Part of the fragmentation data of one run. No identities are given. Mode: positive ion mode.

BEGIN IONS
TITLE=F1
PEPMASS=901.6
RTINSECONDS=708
159.0 29
227.0 99
362.9 18
431.9 16
498.9 15
531.3 17
545.2 16
559.2 22
566.9 16
575.3 29
591.3 15
592.3 17
605.2 18
702.9 21
770.8 17
825.5 18
883.5 17
901.5 100
END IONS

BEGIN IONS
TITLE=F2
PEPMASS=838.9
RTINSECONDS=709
95.9 10
227.0 100
228.0 14
362.9 55
430.9 38
431.9 14
498.9 32
505.4 11
565.0 11
566.9 78
567.9 13
568.9 11
634.9 61
702.9 78
770.8 14
835.6 13
838.8 14
838.8 17
END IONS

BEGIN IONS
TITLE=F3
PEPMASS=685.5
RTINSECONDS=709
142.9 7
159.0 6
227.0 11
258.9 6
291.9 7
311.0 7
402.9 8
415.2 6
430.9 6
522.6 7
580.3 6
598.9 9
617.5 6
617.5 7
669.0 6
685.4 100
685.6 7
685.8 6
END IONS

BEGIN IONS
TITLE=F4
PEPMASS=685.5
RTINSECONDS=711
226.9 2
245.1 1
329.2 2
397.0 1
417.3 2
447.9 1
455.8 1
479.4 1
485.9 1
503.2 1
623.1 1
627.5 1
657.3 1
681.4 2
685.2 2
685.4 2
685.4 100
685.7 3
END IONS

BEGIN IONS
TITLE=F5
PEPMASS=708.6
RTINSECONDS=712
383.1 10
439.2 20
441.2 6
485.7 6
495.3 84
496.3 38
497.3 7
551.3 42
552.3 23
553.3 7
607.4 18
608.4 16
663.5 51
664.5 19
665.5 10
705.5 12
706.5 7
708.5 100
END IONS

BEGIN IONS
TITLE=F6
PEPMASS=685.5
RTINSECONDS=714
685.4 100
END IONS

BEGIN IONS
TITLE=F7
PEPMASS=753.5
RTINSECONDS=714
227.0 31
278.0 8
295.9 8
316.1 8
368.0 9
489.9 9
636.4 8
663.4 8
685.4 100
686.4 25
687.4 11
695.4 11
709.4 21
710.4 26
711.4 44
712.4 17
753.4 19
753.5 11
END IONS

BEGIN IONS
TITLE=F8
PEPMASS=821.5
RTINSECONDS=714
49.7 12
50.4 10
73.5 9
161.1 10
227.0 12
352.9 10
362.9 21
373.3 9
430.9 12
491.7 10
532.9 11
533.4 10
685.4 100
686.1 10
686.4 45
687.4 15
817.5 9
819.5 16
END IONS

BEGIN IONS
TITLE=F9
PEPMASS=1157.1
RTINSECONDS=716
157.0 8
226.9 43
379.9 10
414.5 8
430.9 18
494.6 100
495.6 25
496.6 11
498.9 15
498.9 14
517.2 9
634.9 9
685.4 12
686.4 11
955.6 15
955.6 12
956.6 10
1157.0 20
END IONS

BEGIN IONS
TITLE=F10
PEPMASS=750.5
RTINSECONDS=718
92.9 10
159.0 16
172.1 14
227.0 16
468.9 11
491.3 12
494.6 14
498.9 13
533.0 11
583.9 12
685.4 44
686.4 22
709.4 100
711.4 49
712.4 20
746.6 15
750.4 11
750.6 11
END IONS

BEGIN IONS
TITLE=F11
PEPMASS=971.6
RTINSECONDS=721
159.0 26
227.0 70
294.9 16
362.9 37
502.2 14
573.3 14
599.3 21
629.2 18
670.3 15
702.9 20
729.3 50
730.3 18
838.8 27
953.5 18
954.6 15
967.7 16
971.6 100
971.7 17
END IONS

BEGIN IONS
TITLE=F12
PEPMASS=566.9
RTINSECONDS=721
159.0 39
225.7 12
227.0 100
228.0 16
257.3 11
258.3 11
294.9 31
311.3 11
362.9 99
363.0 14
363.9 22
364.9 12
430.9 61
431.9 13
498.9 15
563.9 11
564.6 15
566.6 12
END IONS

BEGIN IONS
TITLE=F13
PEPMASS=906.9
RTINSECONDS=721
227.0 100
265.0 11
294.9 14
362.9 42
430.9 33
498.9 21
566.9 24
591.3 22
592.3 11
633.2 11
634.9 32
635.9 10
702.9 23
770.9 19
902.6 11
903.6 43
903.6 10
904.6 22
END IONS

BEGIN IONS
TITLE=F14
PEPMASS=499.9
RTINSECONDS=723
91.0 5
159.0 29
160.0 5
177.0 5
227.0 100
227.0 7
228.0 8
229.0 6
235.0 5
294.9 15
308.7 5
362.9 24
430.9 8
464.5 5
496.6 14
496.8 7
497.3 6
497.6 9
END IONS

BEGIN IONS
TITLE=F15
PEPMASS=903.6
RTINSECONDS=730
159.0 20
227.0 100
294.9 11
362.9 34
430.9 34
498.9 18
566.9 15
591.3 15
634.9 44
702.9 23
770.9 46
771.9 21
851.5 14
852.5 16
883.5 11
884.5 23
901.5 61
903.6 30
END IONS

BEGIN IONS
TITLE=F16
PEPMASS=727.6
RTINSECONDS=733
159.0 4
226.9 10
421.9 4
459.1 5
469.9 4
511.0 6
523.2 5
685.4 100
685.7 5
686.4 81
686.6 7
687.4 13
688.5 8
692.0 5
713.8 4
724.6 5
725.7 7
727.5 21
END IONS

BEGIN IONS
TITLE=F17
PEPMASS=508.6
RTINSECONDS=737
69.9 7
172.8 10
226.9 15
249.5 9
270.3 10
301.0 9
307.0 8
308.9 8
313.1 8
339.2 9
371.2 7
372.2 9
380.9 7
439.2 9
458.3 8
490.8 8
505.5 8
508.6 100
END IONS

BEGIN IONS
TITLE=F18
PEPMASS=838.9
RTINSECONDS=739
159.0 19
198.6 7
227.0 100
228.0 10
294.9 11
295.9 7
362.9 33
363.9 8
430.5 7
430.9 31
498.9 23
566.9 42
634.9 20
639.3 7
702.9 32
703.9 10
770.8 10
836.6 11
END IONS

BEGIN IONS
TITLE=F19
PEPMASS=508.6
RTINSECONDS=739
95.5 6
113.0 6
162.9 6
227.0 7
256.3 7
258.3 7
325.2 8
362.9 10
437.3 7
439.1 10
447.9 6
453.8 10
462.1 6
474.3 8
506.3 6
506.6 6
508.3 6
508.6 100
END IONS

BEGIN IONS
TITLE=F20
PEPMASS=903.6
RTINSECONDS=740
159.0 23
227.0 100
228.0 15
294.9 24
362.9 42
430.9 16
432.9 10
498.9 11
503.2 12
504.2 23
508.3 9
634.9 35
702.9 22
770.9 20
838.8 10
855.5 13
901.6 29
903.6 17
END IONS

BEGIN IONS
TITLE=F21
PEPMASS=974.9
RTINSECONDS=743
159.0 14
227.0 100
253.3 12
294.9 25
362.9 40
430.9 50
566.9 11
587.2 11
634.9 17
669.3 25
702.9 29
703.9 11
729.3 12
770.9 18
838.8 15
971.5 28
972.6 17
974.8 12
END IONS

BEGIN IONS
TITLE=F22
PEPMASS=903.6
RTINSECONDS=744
159.0 12
227.0 100
294.9 10
362.9 31
430.9 22
498.9 10
503.2 11
522.6 10
545.2 8
566.9 11
605.2 8
634.9 14
702.9 25
770.8 15
771.9 9
901.6 29
902.1 11
903.6 12
END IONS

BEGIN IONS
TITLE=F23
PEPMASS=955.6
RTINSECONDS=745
227.0 13
362.9 8
430.9 6
466.5 5
504.2 15
505.3 9
571.2 8
572.3 6
573.2 8
713.3 40
714.3 16
715.3 8
937.5 9
950.6 7
951.6 25
952.6 6
953.5 9
955.6 100
END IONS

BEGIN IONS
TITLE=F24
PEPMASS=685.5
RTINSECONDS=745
159.0 8
214.2 7
226.9 21
235.1 6
294.9 6
362.9 14
380.9 6
416.0 8
504.9 6
561.4 6
566.9 6
613.4 6
630.3 6
636.0 6
683.4 10
683.6 6
685.4 100
685.5 8
END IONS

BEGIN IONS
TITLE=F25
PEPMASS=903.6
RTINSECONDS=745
159.0 21
227.0 100
228.0 11
294.9 22
362.9 28
430.9 21
498.9 17
503.2 10
504.3 10
566.9 18
575.3 12
634.9 40
702.9 18
770.9 19
883.5 9
884.5 9
901.5 27
903.6 13
END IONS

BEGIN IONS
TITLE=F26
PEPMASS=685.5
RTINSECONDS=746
71.6 6
149.1 6
159.0 6
165.1 6
199.0 7
226.9 13
299.2 5
351.3 6
362.9 7
399.2 6
484.0 5
535.6 6
590.4 7
619.4 5
634.9 6
652.0 8
669.2 6
685.4 100
END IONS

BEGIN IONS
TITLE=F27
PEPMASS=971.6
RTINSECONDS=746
159.0 29
227.0 100
294.9 35
362.9 50
430.9 29
494.6 21
498.9 18
525.2 18
542.2 26
566.9 20
585.2 18
586.3 25
669.3 19
702.9 17
838.8 41
906.8 19
969.6 49
971.6 67
END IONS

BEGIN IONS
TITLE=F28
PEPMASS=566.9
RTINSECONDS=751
57.1 7
67.2 8
104.2 6
159.0 37
210.0 6
227.0 78
295.0 25
296.4 8
305.2 7
362.8 6
363.0 100
364.0 13
430.9 23
467.6 8
498.9 11
534.9 8
566.7 9
566.9 7
END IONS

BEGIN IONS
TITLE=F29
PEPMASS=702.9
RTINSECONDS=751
159.0 53
227.0 78
228.0 13
249.2 5
262.1 5
295.0 7
295.1 6
363.0 47
428.4 6
430.9 100
431.9 7
498.9 18
499.0 6
499.9 8
566.9 20
567.9 10
634.9 7
702.9 6
END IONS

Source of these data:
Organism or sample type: Cyanobacteria
Instrument: maXis
Study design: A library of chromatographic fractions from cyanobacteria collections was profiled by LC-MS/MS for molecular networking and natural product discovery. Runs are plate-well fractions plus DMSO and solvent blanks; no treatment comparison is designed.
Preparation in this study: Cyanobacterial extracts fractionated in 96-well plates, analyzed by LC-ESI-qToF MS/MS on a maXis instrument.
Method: LC-ESI-qToF MS/MS, maXis
Study: Cyanobacteria
